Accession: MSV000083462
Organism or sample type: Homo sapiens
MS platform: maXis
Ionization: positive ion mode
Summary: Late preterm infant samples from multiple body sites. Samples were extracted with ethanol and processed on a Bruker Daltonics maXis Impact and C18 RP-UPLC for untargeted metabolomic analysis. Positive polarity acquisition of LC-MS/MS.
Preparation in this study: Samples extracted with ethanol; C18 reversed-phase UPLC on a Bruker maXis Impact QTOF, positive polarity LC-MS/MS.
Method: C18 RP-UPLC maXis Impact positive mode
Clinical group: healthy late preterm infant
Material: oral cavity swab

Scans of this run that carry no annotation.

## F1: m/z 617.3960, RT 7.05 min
<mz>89.063 102.072 121.068 133.091 144.082 177.118 247.214 291.241 319.236 540.023 614.381 614.885 615.385 617.391</mz>
<h>0.067 0.030 0.060 0.121 0.029 0.055 0.064 0.038 0.061 0.034 0.206 0.128 0.073 1.000</h>

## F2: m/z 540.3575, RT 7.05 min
<mz>85.104 89.063 121.068 133.091 147.085 149.065 163.081 165.097 177.118 247.215 291.243 407.216 451.244 495.272</mz>
<h>0.192 0.817 0.765 1.000 0.339 0.505 0.513 0.294 0.538 0.919 0.341 0.570 0.577 0.478</h>

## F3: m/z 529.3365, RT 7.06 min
<mz>89.063 121.068 133.090 147.086 165.097 177.117 247.214 291.242 407.216 451.246 526.325 526.827 527.329 529.335</mz>
<h>0.097 0.123 0.086 0.029 0.030 0.031 0.087 0.030 0.032 0.032 0.240 0.187 0.083 1.000</h>

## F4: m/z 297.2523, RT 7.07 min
<mz>67.056 81.073 93.073 95.089 107.089 109.105 121.106 135.121 155.149 169.128 169.165 183.145 184.149 251.245</mz>
<h>0.088 0.293 0.087 0.367 0.085 0.236 0.118 0.109 0.148 0.594 0.383 1.000 0.126 0.188</h>

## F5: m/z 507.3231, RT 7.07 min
<mz>85.104 89.064 121.069 133.090 149.064 165.097 177.120 247.213 407.216 451.242 504.313 504.815 505.313 507.324</mz>
<h>0.039 0.087 0.121 0.135 0.049 0.036 0.044 0.069 0.035 0.037 0.286 0.221 0.131 1.000</h>

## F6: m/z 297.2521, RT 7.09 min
<mz>67.058 79.056 81.073 83.089 93.073 95.089 109.105 121.104 135.121 153.133 169.164 183.144 184.147 251.245</mz>
<h>0.044 0.048 0.124 0.042 0.060 0.231 0.114 0.063 0.066 0.061 0.302 1.000 0.091 0.166</h>

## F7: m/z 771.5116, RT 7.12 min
<mz>89.064 121.069 133.090 144.082 165.098 177.118 247.216 261.229 305.258 451.242 495.275 592.364 769.492 771.512</mz>
<h>0.016 0.007 0.038 0.007 0.006 0.021 0.007 0.008 0.009 0.007 0.007 0.008 0.006 1.000</h>

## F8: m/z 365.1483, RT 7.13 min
<mz>89.062 105.036 135.124 243.109 365.148</mz>
<h>0.052 0.061 0.056 0.059 1.000</h>

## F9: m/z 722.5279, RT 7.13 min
<mz>89.063 121.069 133.091 147.086 165.096 177.118 184.080 247.214 291.242 292.247 365.148 379.163 705.501 722.525</mz>
<h>0.485 0.193 1.000 0.147 0.166 0.575 0.178 0.548 0.670 0.148 0.175 0.312 0.230 0.487</h>

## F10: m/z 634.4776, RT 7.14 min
<mz>89.064 121.070 133.092 147.087 165.098 177.120 247.216 248.219 291.244 292.247 337.118 491.308 617.449 634.471</mz>
<h>0.448 0.311 1.000 0.185 0.308 0.395 0.764 0.161 0.920 0.184 0.493 0.143 0.226 0.255</h>

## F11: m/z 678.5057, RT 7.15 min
<mz>89.064 121.071 133.091 147.087 165.098 177.119 247.216 291.245 292.247 337.118 365.151 366.156 661.478 678.498</mz>
<h>0.446 0.189 0.735 0.192 0.222 0.357 0.498 0.633 0.130 0.488 1.000 0.201 0.171 0.218</h>

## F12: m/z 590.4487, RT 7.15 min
<mz>85.105 89.064 121.069 133.091 147.086 165.098 177.120 209.126 247.216 248.220 291.244 292.248 447.278 573.423</mz>
<h>0.146 0.567 0.373 1.000 0.211 0.399 0.374 0.228 0.897 0.196 0.863 0.164 0.144 0.280</h>

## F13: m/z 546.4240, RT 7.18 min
<mz>89.064 121.070 133.092 147.087 165.099 177.120 209.127 247.217 248.220 291.245 292.248 337.119 403.249 529.399</mz>
<h>0.633 0.590 0.898 0.220 0.607 0.372 0.258 1.000 0.261 0.976 0.233 0.250 0.280 0.311</h>

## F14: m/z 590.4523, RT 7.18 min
<mz>89.064 121.070 133.092 147.089 165.098 177.120 209.125 247.217 248.221 291.246 292.249 447.277 573.427 587.391</mz>
<h>0.479 0.319 1.000 0.147 0.265 0.277 0.123 0.497 0.119 0.697 0.131 0.160 0.223 0.121</h>

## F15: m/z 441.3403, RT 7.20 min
<mz>85.107 89.064 109.106 121.070 133.092 135.087 145.108 147.088 165.100 209.130 247.217 291.244 315.199 441.340</mz>
<h>0.045 0.103 0.024 0.186 0.077 0.022 0.024 0.026 0.087 0.024 0.069 0.029 0.035 1.000</h>

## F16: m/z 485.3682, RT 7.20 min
<mz>89.063 121.070 133.092 147.088 165.099 177.122 247.144 247.217 291.247 305.194 333.204 417.232 482.303 485.367</mz>
<h>0.111 0.072 0.099 0.037 0.038 0.059 0.021 0.066 0.045 0.020 0.028 0.021 0.020 1.000</h>

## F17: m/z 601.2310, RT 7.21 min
<mz>89.065 133.091 163.084 177.120 233.089 234.092 261.123 365.152 381.111 382.113 479.189 480.192 599.383 601.231</mz>
<h>0.022 0.038 0.013 0.020 0.196 0.021 0.014 0.022 0.249 0.047 0.076 0.019 0.027 1.000</h>

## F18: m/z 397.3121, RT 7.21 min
<mz>93.074 105.038 121.070 123.015 141.024 149.066 151.010 163.082 165.100 169.021 215.032 247.217 271.164 397.311</mz>
<h>0.038 0.042 0.150 0.029 0.133 0.038 0.038 0.042 0.078 0.102 0.034 0.033 0.037 1.000</h>

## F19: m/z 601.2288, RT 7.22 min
<mz>89.064 133.091 149.065 177.120 233.088 234.091 261.121 365.150 381.110 382.114 479.187 480.191 599.379 601.229</mz>
<h>0.027 0.038 0.015 0.014 0.180 0.019 0.023 0.028 0.188 0.048 0.158 0.041 0.026 1.000</h>

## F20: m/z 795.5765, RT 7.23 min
<mz>89.064 133.091 177.121 792.633 793.563 795.576</mz>
<h>0.007 0.010 0.006 0.006 0.023 1.000</h>

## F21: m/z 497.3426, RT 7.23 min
<mz>89.063 133.091 177.119 241.226 251.091 261.124 277.105 333.200 415.199 433.210 494.332 494.835 495.333 497.340</mz>
<h>0.074 0.126 0.038 0.031 0.022 0.024 0.023 0.023 0.052 0.036 0.224 0.172 0.073 1.000</h>

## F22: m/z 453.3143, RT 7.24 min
<mz>71.089 89.064 102.071 133.092 149.066 177.120 207.063 233.079 251.063 251.090 450.303 450.806 451.310 453.313</mz>
<h>0.058 0.198 0.050 0.219 0.069 0.083 0.052 0.054 0.073 0.101 0.564 0.450 0.104 1.000</h>

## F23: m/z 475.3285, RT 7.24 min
<mz>89.065 133.091 177.121 207.060 251.089 333.198 411.149 431.173 449.184 472.317 472.820 473.364 473.817 475.327</mz>
<h>0.126 0.126 0.057 0.030 0.048 0.031 0.049 0.043 0.109 0.351 0.251 0.637 0.029 1.000</h>

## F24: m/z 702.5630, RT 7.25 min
<mz>85.106 89.064 99.121 113.136 131.076 133.092 134.094 177.120 221.148 315.303 503.326 685.535 686.541 702.563</mz>
<h>0.149 0.498 0.058 0.084 0.063 1.000 0.082 0.480 0.127 0.082 0.082 0.246 0.086 0.416</h>

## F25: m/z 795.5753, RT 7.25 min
<mz>133.091 792.631 793.559 795.575</mz>
<h>0.009 0.006 0.015 1.000</h>

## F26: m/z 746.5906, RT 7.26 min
<mz>85.105 89.064 113.137 127.153 131.074 133.091 177.119 221.148 227.246 315.301 547.356 729.565 730.567 746.592</mz>
<h>0.099 0.332 0.085 0.064 0.066 1.000 0.562 0.125 0.064 0.106 0.066 0.233 0.110 0.552</h>

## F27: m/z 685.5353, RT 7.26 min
<mz>71.090 85.105 89.064 117.095 127.153 131.077 133.091 134.095 177.119 221.147 503.321 516.343 683.460 685.536</mz>
<h>0.059 0.107 0.408 0.047 0.048 0.045 1.000 0.053 0.456 0.102 0.046 0.049 0.574 0.045</h>

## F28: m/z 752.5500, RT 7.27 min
<mz>749.535 750.537 752.551</mz>
<h>0.028 0.014 1.000</h>

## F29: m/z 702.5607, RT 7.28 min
<mz>71.090 85.104 89.063 117.095 133.091 134.094 177.119 221.146 265.174 315.300 503.324 685.533 686.536 702.561</mz>
<h>0.076 0.105 0.516 0.075 1.000 0.060 0.516 0.131 0.074 0.065 0.064 0.223 0.080 0.424</h>

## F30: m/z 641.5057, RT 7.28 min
<mz>71.090 85.105 87.048 89.063 113.135 117.094 133.091 134.096 177.118 183.220 221.147 469.281 472.314 639.431</mz>
<h>0.055 0.177 0.063 0.567 0.057 0.055 1.000 0.064 0.434 0.056 0.111 0.048 0.090 0.535</h>

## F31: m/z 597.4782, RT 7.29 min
<mz>71.090 85.105 87.047 89.064 113.137 117.095 133.090 134.096 149.065 177.119 221.145 415.269 428.286 595.403</mz>
<h>0.071 0.207 0.060 0.682 0.068 0.063 1.000 0.088 0.055 0.396 0.089 0.070 0.088 0.598</h>

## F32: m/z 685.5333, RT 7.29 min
<mz>85.105 89.064 99.120 113.137 127.153 131.075 133.091 134.094 177.119 183.218 221.148 315.299 682.430 683.452</mz>
<h>0.135 0.640 0.071 0.062 0.062 0.081 1.000 0.064 0.456 0.073 0.099 0.081 0.062 0.208</h>

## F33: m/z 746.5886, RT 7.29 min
<mz>85.105 89.063 113.136 117.096 133.091 177.119 183.217 221.147 265.174 271.272 315.301 729.560 730.563 746.589</mz>
<h>0.080 0.441 0.095 0.097 1.000 0.527 0.085 0.151 0.081 0.086 0.116 0.253 0.102 0.564</h>

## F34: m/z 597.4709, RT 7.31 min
<mz>71.089 85.104 87.045 89.062 99.120 117.094 133.089 134.092 177.117 221.142 415.264 428.282 428.786 595.395</mz>
<h>0.062 0.113 0.069 0.577 0.056 0.077 1.000 0.070 0.471 0.093 0.056 0.091 0.048 0.206</h>

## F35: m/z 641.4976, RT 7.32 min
<mz>85.104 89.062 99.119 113.136 117.095 133.089 134.093 177.117 178.119 183.216 221.144 271.272 459.292 639.421</mz>
<h>0.139 0.607 0.047 0.078 0.068 1.000 0.089 0.423 0.040 0.046 0.078 0.038 0.038 0.112</h>

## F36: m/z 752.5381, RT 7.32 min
<mz>751.535 752.539</mz>
<h>1.000 0.384</h>

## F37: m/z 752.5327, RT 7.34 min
<mz>751.529 752.533</mz>
<h>1.000 0.379</h>

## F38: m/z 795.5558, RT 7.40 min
<mz>133.088 795.557</mz>
<h>0.007 1.000</h>

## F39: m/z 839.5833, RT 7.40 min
<mz>89.061 133.088 177.114 835.630 836.633 839.583</mz>
<h>0.006 0.012 0.007 0.005 0.008 1.000</h>

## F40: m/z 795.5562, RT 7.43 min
<mz>89.062 133.088 795.557</mz>
<h>0.005 0.008 1.000</h>

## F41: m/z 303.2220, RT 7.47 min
<mz>71.015 89.026 90.028 99.010 145.089</mz>
<h>0.210 1.000 0.035 0.055 0.150</h>

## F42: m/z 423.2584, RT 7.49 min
<mz>134.987 152.998 162.982 180.993 181.997 199.004 237.057</mz>
<h>0.124 0.441 0.350 1.000 0.045 0.140 0.045</h>

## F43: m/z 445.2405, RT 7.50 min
<mz>179.071 259.039 315.103 333.114 389.177 443.343 445.241</mz>
<h>0.071 0.059 0.077 0.048 0.105 1.000 0.233</h>

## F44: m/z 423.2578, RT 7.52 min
<mz>134.987 152.998 162.982 180.993 181.997 199.004 237.057</mz>
<h>0.126 0.477 0.365 1.000 0.044 0.147 0.041</h>

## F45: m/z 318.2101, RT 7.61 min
<mz>149.062 150.066 161.068 163.031 183.081 205.095 207.058 225.068 227.108 233.073 251.084 277.101 296.197 318.211</mz>
<h>0.290 0.291 0.209 0.132 0.155 0.135 0.425 0.138 0.207 0.240 0.479 0.288 0.215 1.000</h>

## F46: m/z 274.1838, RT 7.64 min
<mz>126.047 139.054 145.020 148.059 161.068 163.031 181.041 183.081 189.046 207.058 225.067 233.073 251.083 274.183</mz>
<h>0.188 0.234 0.253 0.166 0.796 0.682 0.427 0.747 0.286 1.000 0.270 0.569 0.915 0.558</h>

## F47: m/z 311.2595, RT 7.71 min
<mz>99.085 105.034 149.061 179.004 311.260</mz>
<h>0.033 0.536 1.000 0.071 0.229</h>

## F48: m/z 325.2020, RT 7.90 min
<mz>184.208 186.224 187.227 325.203</mz>
<h>0.094 1.000 0.118 0.211</h>

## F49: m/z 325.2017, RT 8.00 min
<mz>98.977 137.002 184.208 186.223 187.227 215.019 269.140 325.201</mz>
<h>0.068 0.098 0.114 0.859 0.142 0.059 0.088 1.000</h>

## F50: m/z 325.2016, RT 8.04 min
<mz>105.036 137.004 186.222 197.013 215.028 269.140 325.202</mz>
<h>0.090 0.104 0.333 0.073 0.087 0.072 1.000</h>

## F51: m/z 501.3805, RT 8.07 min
<mz>101.060 121.068 133.088 156.078 165.092 209.120 261.110 315.191 337.167 377.195 498.374 499.380 501.381</mz>
<h>0.041 0.036 0.040 0.023 0.029 0.014 0.035 0.022 0.016 0.015 0.028 0.436 1.000</h>

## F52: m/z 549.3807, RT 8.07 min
<mz>115.076 233.075 289.054 337.107 338.106 545.406 546.410 547.299 547.363 547.414 549.380</mz>
<h>0.022 0.019 0.016 0.125 0.026 0.016 0.360 0.013 0.074 0.100 1.000</h>

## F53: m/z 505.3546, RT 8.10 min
<mz>101.062 186.086 337.163 501.376 502.276 502.383 503.340 503.386 505.354</mz>
<h>0.042 0.018 0.021 0.018 0.013 0.365 0.044 0.107 1.000</h>

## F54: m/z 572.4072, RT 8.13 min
<mz>117.093 175.137 233.177 261.112 313.198 315.031 337.108 365.140 389.254 447.301 563.380 569.301 569.395 570.401</mz>
<h>0.733 0.572 0.271 0.761 0.319 0.160 1.000 0.502 0.283 0.255 0.170 0.268 0.273 0.168</h>

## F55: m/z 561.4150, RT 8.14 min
<mz>87.045 99.083 108.087 115.076 117.092 125.001 175.135 229.035 233.177 261.111 325.204 558.399 559.288 559.386</mz>
<h>0.116 0.038 0.042 0.058 0.316 0.048 0.216 0.038 0.055 0.071 0.132 0.047 0.039 1.000</h>

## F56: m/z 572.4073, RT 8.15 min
<mz>117.092 133.087 175.134 233.175 261.111 313.203 337.106 365.142 371.241 389.256 447.297 505.332 563.386 569.374</mz>
<h>0.947 0.226 0.536 0.264 0.666 0.200 1.000 0.562 0.200 0.377 0.263 0.175 0.170 0.194</h>

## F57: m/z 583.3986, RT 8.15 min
<mz>89.061 117.092 163.076 175.133 337.108 389.258 447.295 463.212 505.341 580.390 580.887 581.294 581.398 583.398</mz>
<h>0.009 0.032 0.011 0.015 0.010 0.009 0.010 0.013 0.013 0.037 0.022 0.012 0.026 1.000</h>

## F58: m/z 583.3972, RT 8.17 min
<mz>117.093 175.132 267.163 331.212 337.109 389.256 429.290 505.336 563.379 580.387 580.890 581.307 581.383 583.399</mz>
<h>0.022 0.029 0.008 0.008 0.012 0.019 0.006 0.011 0.010 0.024 0.008 0.010 0.014 1.000</h>

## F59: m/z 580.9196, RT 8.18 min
<mz>117.092 175.134 233.177 255.163 331.212 337.107 371.247 389.257 447.300 505.341 563.385 577.885 579.352 579.384</mz>
<h>1.000 0.858 0.313 0.347 0.518 0.400 0.292 0.873 0.352 0.418 0.503 0.339 0.342 0.442</h>

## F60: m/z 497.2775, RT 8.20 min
<mz>151.116 269.141 295.155 329.089 385.149 386.152 441.212 442.217 443.220 494.570 495.371 497.276</mz>
<h>0.016 0.033 0.020 0.027 0.159 0.032 0.404 0.115 0.026 0.032 0.020 1.000</h>

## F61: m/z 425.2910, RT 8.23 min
<mz>107.087 121.102 134.986 135.119 141.022 152.996 161.134 162.980 180.990 199.002 423.270 425.291</mz>
<h>0.025 0.032 0.036 0.051 0.027 0.109 0.032 0.079 0.115 0.037 0.026 1.000</h>

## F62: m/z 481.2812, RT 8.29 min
<mz>367.140 423.206 425.217 479.266 479.342 481.281</mz>
<h>0.064 0.117 0.095 0.325 0.111 1.000</h>

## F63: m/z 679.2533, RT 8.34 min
<mz>337.108 338.109 365.138 366.142 367.141 675.467 676.471 677.454</mz>
<h>0.480 0.075 1.000 0.242 0.031 0.037 0.065 0.048</h>

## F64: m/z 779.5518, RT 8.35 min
<mz>89.061 133.088 149.061 169.027 184.076 309.278 337.107 775.469 776.480 776.549 776.989 777.483 777.520 779.555</mz>
<h>0.026 0.025 0.036 0.023 0.047 0.014 0.042 0.023 0.070 0.030 0.020 0.034 0.035 1.000</h>

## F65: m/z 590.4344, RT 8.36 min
<mz>117.093 143.036 171.030 175.135 180.991 189.039 233.096 295.151 323.147 379.211 397.223 533.252 587.371 587.407</mz>
<h>1.000 0.478 0.263 0.400 0.419 0.498 0.244 0.254 0.390 0.826 0.850 0.332 0.264 0.288</h>

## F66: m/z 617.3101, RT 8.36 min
<mz>179.069 259.034 269.137 275.031 315.098 331.095 389.173 401.290 455.995 477.990 540.010 558.019 561.246 617.310</mz>
<h>0.147 0.133 0.264 0.076 0.311 0.071 0.116 0.070 0.071 0.100 0.271 0.096 0.140 1.000</h>

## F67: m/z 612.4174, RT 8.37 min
<mz>99.010 117.092 175.135 180.990 209.059 269.140 283.267 315.097 608.878 609.332 609.388 609.912 610.342 612.420</mz>
<h>0.025 0.040 0.023 0.044 0.021 0.021 0.032 0.031 0.029 0.053 0.042 0.019 0.020 1.000</h>

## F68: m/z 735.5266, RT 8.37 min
<mz>125.000 133.087 169.029 177.114 184.075 221.134 337.106 732.454 732.515 732.964 733.390 733.451 733.505 735.526</mz>
<h>0.024 0.027 0.021 0.019 0.147 0.021 0.034 0.064 0.022 0.020 0.023 0.022 0.047 1.000</h>

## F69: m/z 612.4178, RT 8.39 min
<mz>117.092 175.132 180.990 209.059 265.123 283.266 315.100 389.252 417.239 608.872 609.332 609.908 610.336 612.419</mz>
<h>0.034 0.020 0.018 0.037 0.027 0.034 0.016 0.020 0.036 0.025 0.073 0.016 0.028 1.000</h>

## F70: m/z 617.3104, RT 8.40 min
<mz>179.070 259.035 269.138 315.098 389.172 475.997 477.996 540.009 558.017 561.246 613.918 614.430 615.443 617.309</mz>
<h>0.143 0.136 0.224 0.325 0.118 0.078 0.133 0.349 0.150 0.113 0.156 0.097 0.080 1.000</h>

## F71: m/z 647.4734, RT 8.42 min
<mz>125.001 133.087 337.107 338.111 644.406 645.400 647.475</mz>
<h>0.021 0.020 0.541 0.052 0.040 0.026 1.000</h>

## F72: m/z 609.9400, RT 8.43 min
<mz>117.092 157.125 175.134 313.203 323.091 357.264 367.117 401.289 445.318 447.297 505.332 563.385 607.398 608.375</mz>
<h>0.122 0.058 0.069 0.056 0.094 0.059 0.094 0.125 0.113 0.077 0.066 0.060 0.059 1.000</h>

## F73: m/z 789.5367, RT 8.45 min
<mz>89.060 133.086 184.074 309.282 310.285 311.288 445.230 551.320 552.324 775.539 787.453 787.518 787.561 789.538</mz>
<h>0.014 0.012 0.080 0.035 0.047 0.014 0.014 0.083 0.022 0.032 0.016 0.013 0.014 1.000</h>

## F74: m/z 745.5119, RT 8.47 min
<mz>89.060 133.087 184.076 309.284 310.283 311.290 731.516 732.518 743.443 743.478 743.543 745.511</mz>
<h>0.008 0.013 0.026 0.015 0.022 0.014 0.010 0.006 0.005 0.007 0.007 1.000</h>

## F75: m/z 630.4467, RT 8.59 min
<mz>117.092 175.134 233.177 313.198 325.202 331.210 389.252 447.295 455.169 505.340 563.379 577.395 621.421 627.449</mz>
<h>1.000 0.737 0.382 0.304 0.295 0.201 0.529 0.269 0.181 0.333 0.220 0.223 0.412 0.318</h>

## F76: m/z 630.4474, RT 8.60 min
<mz>99.081 115.077 117.092 157.106 175.134 233.177 313.200 331.210 389.252 447.295 505.338 563.376 621.422 627.442</mz>
<h>0.162 0.196 1.000 0.196 0.614 0.367 0.224 0.214 0.595 0.398 0.369 0.325 0.370 0.206</h>

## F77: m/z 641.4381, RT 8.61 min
<mz>117.091 175.134 297.281 325.200 326.201 337.107 338.110 389.251 447.294 505.340 563.381 621.428 638.431 641.439</mz>
<h>0.042 0.021 0.020 0.098 0.016 0.062 0.015 0.017 0.018 0.014 0.016 0.015 0.013 1.000</h>

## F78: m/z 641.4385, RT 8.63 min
<mz>117.092 175.134 186.124 233.176 313.198 325.201 326.203 337.106 338.109 389.253 447.296 505.338 563.378 641.439</mz>
<h>0.045 0.033 0.012 0.018 0.013 0.093 0.013 0.066 0.012 0.027 0.022 0.015 0.017 1.000</h>

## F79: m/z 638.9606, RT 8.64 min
<mz>117.092 157.103 175.135 233.176 325.200 337.106 338.109 389.252 447.296 505.337 563.375 621.422 635.432 637.386</mz>
<h>0.285 0.135 0.323 0.194 1.000 0.570 0.179 0.196 0.316 0.175 0.150 0.175 0.192 0.174</h>

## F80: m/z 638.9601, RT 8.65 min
<mz>117.091 157.104 157.124 175.134 233.176 313.201 325.200 337.105 389.252 447.298 505.336 635.427 636.433 637.391</mz>
<h>0.411 0.160 0.186 0.288 0.203 0.220 1.000 0.805 0.246 0.247 0.263 0.294 0.158 0.225</h>

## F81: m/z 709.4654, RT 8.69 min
<mz>184.074 279.059 323.088 339.254 357.264 365.138 366.142 401.288 402.290 445.316 481.252 707.411 707.497 709.465</mz>
<h>0.026 0.025 0.127 0.031 0.041 0.283 0.057 0.145 0.033 0.052 0.024 0.051 0.028 1.000</h>

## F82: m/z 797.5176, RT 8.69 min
<mz>184.075 323.088 367.115 383.282 401.289 411.143 419.224 445.314 463.252 489.347 507.274 777.542 795.483 797.519</mz>
<h>0.018 0.043 0.059 0.013 0.031 0.022 0.014 0.070 0.015 0.021 0.012 0.012 0.014 1.000</h>

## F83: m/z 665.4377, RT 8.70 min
<mz>279.061 295.227 323.088 325.201 339.254 357.261 358.264 365.137 401.289 437.224 663.397 663.463 663.895 665.439</mz>
<h>0.077 0.028 0.086 0.072 0.045 0.169 0.028 0.076 0.168 0.042 0.048 0.048 0.040 1.000</h>

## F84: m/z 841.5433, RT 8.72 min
<mz>279.063 323.086 367.114 368.115 383.281 401.288 411.144 445.316 489.342 490.350 507.268 551.299 821.558 841.544</mz>
<h>0.009 0.040 0.051 0.010 0.014 0.030 0.016 0.060 0.038 0.014 0.015 0.014 0.012 1.000</h>

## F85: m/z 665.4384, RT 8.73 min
<mz>279.062 323.088 325.201 357.263 358.266 365.137 401.290 419.220 437.234 662.490 663.393 663.460 663.893 665.439</mz>
<h>0.034 0.081 0.053 0.185 0.029 0.122 0.124 0.042 0.057 0.030 0.073 0.040 0.043 1.000</h>

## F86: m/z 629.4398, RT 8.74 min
<mz>99.080 115.076 117.094 173.120 311.184 325.201 329.196 369.225 387.239 445.280 503.321 626.375 627.383 627.443</mz>
<h>0.090 1.000 0.134 0.100 0.135 0.161 0.104 0.077 0.209 0.112 0.085 0.090 0.085 0.210</h>

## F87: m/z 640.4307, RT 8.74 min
<mz>89.061 115.076 117.091 125.000 133.086 185.116 325.199 326.203 337.107 338.108 637.397 637.899 638.402 640.432</mz>
<h>0.020 0.082 0.026 0.032 0.032 0.025 0.271 0.034 0.232 0.048 0.081 0.038 0.021 1.000</h>

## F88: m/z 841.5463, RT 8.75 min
<mz>133.086 323.089 339.252 357.268 367.113 383.280 401.289 411.141 445.314 489.344 507.273 820.569 839.557 841.546</mz>
<h>0.011 0.035 0.011 0.016 0.060 0.017 0.022 0.017 0.042 0.027 0.012 0.016 0.017 1.000</h>

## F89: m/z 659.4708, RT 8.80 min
<mz>99.081 117.092 157.105 175.136 233.176 331.215 389.251 447.297 505.339 563.383 621.424 643.454 657.415 657.454</mz>
<h>0.212 1.000 0.151 0.625 0.412 0.154 0.381 0.293 0.266 0.227 0.300 0.240 0.164 0.229</h>

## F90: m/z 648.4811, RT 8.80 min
<mz>87.046 99.082 108.087 117.092 157.123 175.134 233.177 337.108 338.111 645.493</mz>
<h>0.051 0.049 0.068 0.138 0.043 0.074 0.040 1.000 0.126 0.064</h>

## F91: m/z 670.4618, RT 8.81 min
<mz>117.093 175.135 186.126 325.201 331.213 365.139 389.254 447.298 505.341 563.380 667.451 667.515 668.518 670.463</mz>
<h>0.019 0.036 0.017 0.020 0.015 0.043 0.020 0.024 0.025 0.017 0.044 0.034 0.014 1.000</h>
